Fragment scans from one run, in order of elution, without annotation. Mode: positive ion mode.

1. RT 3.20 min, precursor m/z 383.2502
81.071 4
309.203 6
309.220 6
322.963 5
323.226 100
324.228 3
325.285 6
341.234 7
365.324 5
383.252 56

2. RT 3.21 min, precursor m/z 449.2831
59.063 65
104.993 15
237.112 8
307.246 18
315.226 9
367.276 100
389.255 25
389.271 22
393.068 18
408.202 8

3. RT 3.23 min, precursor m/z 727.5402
309.216 16
323.230 6
443.265 19
667.519 100

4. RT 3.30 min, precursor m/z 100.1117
53.042 4
55.058 95
58.067 3
59.063 3
83.087 88
100.114 100

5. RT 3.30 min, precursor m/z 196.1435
69.963 15
71.942 15
112.053 16
113.951 100
151.102 12
154.063 11
154.095 17
154.977 100
179.094 8
196.144 54

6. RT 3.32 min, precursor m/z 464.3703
74.098 56
88.113 6
171.135 7
223.067 4
341.015 4
381.232 4
423.314 8
429.076 5
447.121 3
464.368 100

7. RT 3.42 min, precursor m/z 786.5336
184.072 27
257.176 6
427.273 3
508.376 4
513.334 3
602.735 5
683.441 4
769.513 96
786.537 100

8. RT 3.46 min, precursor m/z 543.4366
59.066 8
153.103 4
197.970 5
419.825 6
456.261 6
481.793 5
483.171 3
508.321 5
508.337 32
543.430 100

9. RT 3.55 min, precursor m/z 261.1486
98.976 100
99.979 26
140.002 23
141.006 15
158.996 39
159.032 14
160.000 31
160.035 21
201.025 15
201.063 16

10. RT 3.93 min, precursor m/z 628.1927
223.063 26
266.999 24
281.050 21
341.016 19
355.069 89
371.101 100
429.088 17
445.120 32
593.160 9
628.194 77

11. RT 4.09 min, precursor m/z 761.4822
179.107 4
219.174 75
688.395 3
744.455 8
761.482 100

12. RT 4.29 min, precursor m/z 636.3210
589.282 11
619.292 100
636.318 12

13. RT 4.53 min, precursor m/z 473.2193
147.020 9
165.031 4
229.003 4
305.034 4
361.096 11
417.159 100
473.221 53

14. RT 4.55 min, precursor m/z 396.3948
59.063 100
88.112 3
295.189 5
379.173 3
379.310 5
396.393 85

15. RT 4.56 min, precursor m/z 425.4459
88.076 9
88.113 100
89.061 6
133.085 7
177.106 5
239.147 26
240.152 14
323.213 6
408.339 20
425.449 23

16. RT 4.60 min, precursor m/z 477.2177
213.163 5
215.143 9
223.052 15
271.205 18
279.115 26
305.034 15
335.176 50
361.096 36
417.159 100
477.217 8

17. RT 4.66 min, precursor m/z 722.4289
101.109 2
102.128 21
509.184 3
565.246 2
621.309 36
722.426 100

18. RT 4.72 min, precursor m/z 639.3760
279.116 5
335.178 5
336.182 7
453.124 5
454.127 9
509.186 14
510.189 27
565.249 7
566.250 33
622.312 100

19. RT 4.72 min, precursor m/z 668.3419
511.187 3
567.252 4
622.318 4
623.318 30
627.319 100
645.331 9

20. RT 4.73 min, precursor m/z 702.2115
281.052 17
341.020 21
355.071 52
371.101 45
429.089 30
445.120 34
643.294 30
644.295 31
667.168 12
702.212 100

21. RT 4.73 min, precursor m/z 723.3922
101.109 4
102.129 83
103.089 14
103.133 15
509.190 5
510.196 5
566.247 4
621.311 21
622.315 100
624.330 5

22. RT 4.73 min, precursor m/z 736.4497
116.107 4
116.144 52
621.294 4
622.310 4
623.287 2
623.311 2
623.341 3
676.425 5
695.234 3
736.439 100

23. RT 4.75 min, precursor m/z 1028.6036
509.183 5
565.247 8
621.309 100
638.336 39
1028.611 15

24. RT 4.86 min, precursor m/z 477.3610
59.063 100
223.052 23
250.169 20
335.177 23
394.242 16
417.156 71
417.267 15
445.369 15
460.277 19
460.296 21

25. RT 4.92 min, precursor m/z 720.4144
100.113 8
184.073 12
185.077 2
313.142 1
466.347 3
579.539 1
605.541 1
621.313 4
702.564 2
720.415 100

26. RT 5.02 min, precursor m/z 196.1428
69.961 9
71.941 8
112.051 18
113.951 85
137.103 4
154.057 8
154.098 32
154.977 100
179.091 7
196.143 41

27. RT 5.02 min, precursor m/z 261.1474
54.991 10
95.087 10
98.976 100
99.979 30
140.006 37
140.997 36
158.994 46
159.998 42
201.022 9
226.188 20

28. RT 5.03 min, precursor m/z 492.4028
100.116 3
102.129 100
251.049 7
307.107 16
363.166 41
391.294 6
411.084 12
419.233 22
475.298 51
492.403 75

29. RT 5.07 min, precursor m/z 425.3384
88.113 4
89.060 5
133.085 4
177.112 3
239.148 18
240.151 13
365.261 3
408.291 3
408.340 16
425.343 100

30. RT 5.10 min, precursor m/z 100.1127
53.041 3
55.058 90
83.087 82
100.114 100

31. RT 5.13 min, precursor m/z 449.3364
59.063 62
350.342 4
449.336 100

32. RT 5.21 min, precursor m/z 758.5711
184.072 16
514.461 2
515.464 4
638.451 2
639.451 10
697.525 4
698.524 46
758.563 100

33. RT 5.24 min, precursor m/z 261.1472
59.063 17
88.108 11
98.977 100
99.983 24
141.005 20
158.997 18
159.040 27
160.001 22
201.024 26
244.188 40

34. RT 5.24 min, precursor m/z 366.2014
88.111 41
127.082 5
181.062 4
195.121 7
201.049 7
223.108 9
279.095 100
279.115 8
324.182 6
366.196 52

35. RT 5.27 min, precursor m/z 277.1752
59.062 13
98.977 40
158.006 13
161.098 25
194.130 14
217.001 21
217.152 15
221.117 44
235.169 100
259.197 27

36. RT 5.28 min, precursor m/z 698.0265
146.982 3
514.459 70
515.464 58
638.162 6
638.452 87
639.454 100
698.025 13

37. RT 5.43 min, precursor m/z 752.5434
100.113 3
132.140 4
184.072 5
469.356 3
540.474 5
664.453 2
664.469 7
723.539 25
724.538 3
752.537 100

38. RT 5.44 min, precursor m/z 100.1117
53.041 4
55.058 100
83.087 84
100.114 88

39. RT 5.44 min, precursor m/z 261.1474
98.976 100
99.981 47
140.004 31
141.005 20
158.998 41
159.993 17
160.035 33
178.069 35
201.061 19
202.110 19

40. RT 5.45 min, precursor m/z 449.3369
59.063 38
151.023 2
165.094 4
166.098 3
403.359 3
431.378 24
449.341 100

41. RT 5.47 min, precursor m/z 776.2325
281.052 13
297.082 6
341.017 12
355.070 33
371.101 34
429.089 16
445.117 18
503.109 13
741.192 13
776.230 100

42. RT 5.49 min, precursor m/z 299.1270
96.951 18
130.938 100
134.999 4
153.013 6
187.000 100
212.139 5
238.955 8
239.017 6
243.064 17
282.173 12

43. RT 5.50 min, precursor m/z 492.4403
60.086 5
101.110 4
102.128 100
307.118 20
363.175 26
419.228 5
419.244 16
429.372 7
475.299 52
492.440 18

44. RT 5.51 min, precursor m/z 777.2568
281.049 44
355.070 86
356.071 52
371.102 100
372.102 96
430.092 45
445.113 39
446.119 63
504.102 31
742.195 57

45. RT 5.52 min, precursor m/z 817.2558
59.064 7
179.109 12
219.174 19
526.306 7
564.339 12
688.389 9
744.458 7
800.517 19
800.584 5
817.261 100

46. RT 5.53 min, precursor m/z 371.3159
55.057 11
59.066 100
71.086 6
88.109 23
101.059 16
111.040 7
129.050 30
354.325 33

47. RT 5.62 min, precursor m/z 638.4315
88.113 19
223.052 2
279.114 2
453.109 2
453.136 2
509.189 6
565.234 3
565.255 3
621.307 32
638.430 100

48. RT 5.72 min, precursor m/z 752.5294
146.980 1
547.471 3
569.452 10
693.444 13
752.521 100

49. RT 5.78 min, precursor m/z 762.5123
184.073 9
577.519 58
621.486 47
762.509 100

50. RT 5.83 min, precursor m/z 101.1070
55.059 4
56.061 7
59.064 45
60.048 11
83.089 4
84.090 11
101.110 100

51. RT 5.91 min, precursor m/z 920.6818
520.509 11
627.535 13
666.480 7
725.559 36
726.572 6
833.561 10
844.591 4
844.615 11
862.613 7
920.675 100

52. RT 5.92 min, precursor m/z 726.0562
542.491 50
543.493 54
666.483 73
667.487 100
726.058 10

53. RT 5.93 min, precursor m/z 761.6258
184.073 26
703.575 100
761.622 18

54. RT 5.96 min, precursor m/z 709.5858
496.491 1
496.516 1
502.493 2
526.517 14
650.507 31
709.583 100

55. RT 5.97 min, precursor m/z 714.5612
184.073 32
542.493 21
573.486 44
599.502 4
666.478 35
667.486 4
703.574 100
704.578 18
714.556 23

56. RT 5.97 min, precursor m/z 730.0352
184.072 88
470.288 7
502.490 7
520.503 8
697.420 8
700.513 4
728.211 3
730.035 100

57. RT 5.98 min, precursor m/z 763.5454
184.073 22
185.079 6
542.484 8
622.478 8
666.484 11
704.572 11
705.581 100
725.555 19
733.531 9
734.039 7

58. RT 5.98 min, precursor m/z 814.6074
184.074 7
341.307 4
342.306 5
343.311 3
627.534 13
628.538 15
629.541 100
673.518 4
756.554 37

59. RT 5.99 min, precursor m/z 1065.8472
184.072 14
666.479 18
703.571 100
704.566 4
725.555 50
726.563 5
1065.844 98

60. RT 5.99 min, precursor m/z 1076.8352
542.489 9
666.482 22
725.555 100
726.562 13
1076.840 47

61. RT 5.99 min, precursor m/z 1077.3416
542.491 5
666.478 16
667.483 6
725.556 100
726.558 53
727.563 4
1077.342 90

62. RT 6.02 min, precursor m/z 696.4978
203.178 2
238.252 1
251.238 2
336.230 16
361.273 34
484.281 3
555.473 9
581.540 2
679.439 2
696.490 100

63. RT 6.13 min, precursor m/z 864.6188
184.073 9
522.526 3
540.535 7
679.562 4
779.539 9
804.533 19
806.564 100
864.620 34

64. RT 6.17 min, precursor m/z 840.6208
184.074 9
653.551 3
654.551 7
655.558 32
782.569 100

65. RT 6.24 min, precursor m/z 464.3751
74.098 79
341.015 12
343.020 17
381.215 11
417.311 12
429.371 22
431.075 12
447.347 14
447.395 12
464.374 100

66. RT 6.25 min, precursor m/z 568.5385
59.063 27
59.072 8
71.089 6
439.184 8
533.481 8
533.538 33
551.525 42
551.535 68
566.743 9
568.547 100

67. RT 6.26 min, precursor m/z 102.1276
58.069 11
60.048 73
60.084 21
74.099 8
102.129 100

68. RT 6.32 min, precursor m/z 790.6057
184.073 4
605.550 34
649.519 100
732.554 17

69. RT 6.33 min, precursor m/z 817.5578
184.074 24
645.485 19
746.476 6
759.570 44
769.479 17
770.487 7
804.551 23
805.557 29
806.564 100
807.576 12

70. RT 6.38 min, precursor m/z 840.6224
184.073 11
655.564 26
782.568 100

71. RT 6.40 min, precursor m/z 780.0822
146.980 8
184.073 52
185.076 7
575.502 19
597.484 77
721.476 100
758.567 62
759.571 98
760.572 52

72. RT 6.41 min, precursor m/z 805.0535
184.073 13
599.504 9
621.484 100
622.488 71
745.480 78
746.477 75
758.583 8
759.568 21
760.579 9
782.567 21

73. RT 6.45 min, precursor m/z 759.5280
86.098 4
125.000 9
184.073 100
185.075 46
497.344 3
757.144 12

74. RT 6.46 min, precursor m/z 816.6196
184.074 12
675.533 3
758.570 100
816.621 19

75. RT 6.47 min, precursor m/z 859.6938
184.073 18
758.569 100
759.574 18
760.578 9
780.557 4

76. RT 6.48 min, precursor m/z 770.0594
184.073 31
597.486 13
598.488 9
628.529 9
721.478 16
722.482 13
758.569 100
759.572 90
760.578 5
770.059 22

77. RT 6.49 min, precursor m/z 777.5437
478.328 9
502.330 11
503.329 1
575.503 5
636.549 1
649.423 5
664.257 1
737.440 2
758.566 4
777.541 100

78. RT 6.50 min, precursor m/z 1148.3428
184.072 7
597.483 4
721.475 7
758.566 89
759.577 9
780.549 100
781.552 12
1148.336 45

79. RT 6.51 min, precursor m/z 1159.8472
597.485 5
721.476 13
722.477 4
758.570 10
780.550 100
781.554 50
782.561 4
1159.832 97

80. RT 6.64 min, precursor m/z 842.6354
184.073 11
784.585 100
842.637 22

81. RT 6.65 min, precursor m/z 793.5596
184.073 48
597.482 9
623.498 10
652.538 69
721.476 14
747.494 14
780.548 100
781.551 9
784.583 27
785.586 21

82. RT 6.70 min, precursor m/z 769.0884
184.073 77
185.078 11
570.527 16
627.534 69
628.536 98
694.510 22
731.601 66
747.499 10
753.588 100
758.564 10

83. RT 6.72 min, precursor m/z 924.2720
266.998 3
281.049 6
341.021 8
355.071 23
371.100 24
429.088 19
445.118 13
809.565 4
889.232 12
924.269 100

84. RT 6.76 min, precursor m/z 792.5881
184.073 16
651.534 26
734.567 7
792.584 100

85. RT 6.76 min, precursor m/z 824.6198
184.073 12
764.484 3
766.573 100
824.626 24

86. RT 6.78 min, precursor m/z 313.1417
91.055 75
149.022 100
183.100 3
205.084 29
212.134 8
296.225 4
313.145 34

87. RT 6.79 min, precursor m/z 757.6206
146.981 2
184.073 25
552.503 3
573.488 1
574.490 6
697.476 1
698.480 11
734.563 1
757.613 100

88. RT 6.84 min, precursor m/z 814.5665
184.074 4
628.537 1
629.545 7
631.505 2
673.518 3
727.564 1
754.598 2
755.500 13
756.557 2
814.565 100

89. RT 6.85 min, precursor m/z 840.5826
184.073 4
518.320 1
635.547 2
655.565 34
657.512 2
758.558 3
781.514 16
782.572 31
796.480 2
840.581 100

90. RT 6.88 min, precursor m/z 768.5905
184.073 22
627.534 38
760.583 4
768.583 100

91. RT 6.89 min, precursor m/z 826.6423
184.072 12
766.592 6
768.587 100
826.636 16

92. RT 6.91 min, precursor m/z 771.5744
184.073 23
577.521 4
599.501 9
723.490 13
760.585 100
761.591 11

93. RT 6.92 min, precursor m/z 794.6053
184.073 21
653.548 37
794.598 100

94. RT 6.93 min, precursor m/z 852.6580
184.073 10
794.603 100
852.652 19

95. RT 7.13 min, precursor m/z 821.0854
184.072 55
649.523 15
749.513 24
762.592 14
774.517 16
786.603 19
808.581 100
809.585 89
810.601 21
821.081 58

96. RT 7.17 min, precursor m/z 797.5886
184.072 37
625.515 10
749.508 15
786.600 100
787.603 11

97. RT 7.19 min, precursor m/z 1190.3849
184.072 7
749.498 5
784.593 6
786.598 78
787.588 6
787.613 10
798.530 8
808.579 100
809.590 16
1190.380 73

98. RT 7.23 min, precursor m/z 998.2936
281.051 13
355.072 14
371.103 21
429.082 15
429.103 7
503.115 5
519.142 9
786.605 6
787.599 5
998.292 100

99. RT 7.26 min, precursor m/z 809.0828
146.982 14
184.073 25
603.535 21
604.537 13
625.516 83
626.519 58
749.510 100
750.511 84
786.600 5
809.084 65

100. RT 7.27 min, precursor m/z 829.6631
184.073 100
463.326 4
646.498 3
688.581 4
728.560 7
742.554 4
770.486 5
771.609 7
811.679 4
824.586 4

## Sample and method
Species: Homo sapiens
Study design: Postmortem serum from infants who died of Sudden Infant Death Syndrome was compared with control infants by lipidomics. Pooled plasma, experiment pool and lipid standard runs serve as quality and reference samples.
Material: postmortem serum
Clinical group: Sudden Infant Death Syndrome
Method: positive mode
Project: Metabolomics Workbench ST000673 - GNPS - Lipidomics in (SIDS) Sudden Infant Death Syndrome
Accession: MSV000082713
